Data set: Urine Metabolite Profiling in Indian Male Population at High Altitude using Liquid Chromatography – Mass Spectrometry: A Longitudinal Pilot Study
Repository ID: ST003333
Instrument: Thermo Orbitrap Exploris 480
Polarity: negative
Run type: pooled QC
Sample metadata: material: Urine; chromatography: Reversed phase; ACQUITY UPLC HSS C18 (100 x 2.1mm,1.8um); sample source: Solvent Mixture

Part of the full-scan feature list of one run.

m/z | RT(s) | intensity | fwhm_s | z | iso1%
402.1940 | 450 | 7.1e6 | 5 | - | -
329.1959 | 450 | 6.3e6 | 5 | - | -
365.1413 | 450 | 6.2e6 | 5 | - | -
677.3368 | 450 | 6.1e6 | 4 | - | -
689.3370 | 450 | 5.9e6 | 4 | - | -
277.0200 | 450 | 5.8e6 | 5 | - | -
475.2168 | 450 | 5.6e6 | 4 | - | -
321.1809 | 450 | 5.2e6 | 6 | - | -
273.1334 | 450 | 5.0e6 | 5 | - | -
771.3423 | 450 | 4.8e6 | 4 | - | -
430.2066 | 450 | 4.8e6 | 5 | - | -
369.1727 | 450 | 4.6e6 | 6 | - | -
331.2114 | 450 | 4.5e6 | 5 | - | -
325.2009 | 450 | 4.2e6 | 38 | - | -
757.3628 | 450 | 4.1e6 | 4 | - | -
365.1590 | 450 | 4.0e6 | 11 | - | -
169.1228 | 450 | 3.6e6 | 8 | - | -
692.3194 | 450 | 3.2e6 | 5 | - | -
525.2324 | 450 | 2.7e6 | 18 | - | -
329.2323 | 450 | 2.6e6 | 5 | - | -
393.2399 | 450 | 2.5e6 | 6 | - | -
514.2997 | 450 | 2.3e6 | 11 | - | -
687.3573 | 450 | 2.0e6 | 6 | - | -
397.2216 | 450 | 1.7e6 | 14 | - | -
427.2320 | 450 | 1.7e6 | 9 | - | -
387.1832 | 450 | 1.6e6 | 5 | - | -
273.0758 | 451 | 8.7e6 | 4 | - | -
297.9339 | 451 | 7.7e6 | 5 | - | -
257.1748 | 451 | 6.9e6 | 5 | - | -
239.1280 | 451 | 4.7e6 | 8 | - | -
547.2743 | 451 | 2.6e6 | 4 | - | -
499.2531 | 451 | 1.8e6 | 37 | - | -
493.2425 | 451 | 1.8e6 | 4 | - | -
701.3366 | 451 | 1.7e6 | 8 | - | -
453.2113 | 451 | 1.7e6 | 6 | - | -
355.1748 | 452 | 8.0e6 | 8 | 1 | 19
299.9309 | 452 | 5.2e6 | 4 | - | -
353.1592 | 452 | 4.2e6 | 20 | - | -
891.4362 | 452 | 3.1e6 | 5 | - | -
287.1854 | 452 | 2.9e6 | 9 | - | -
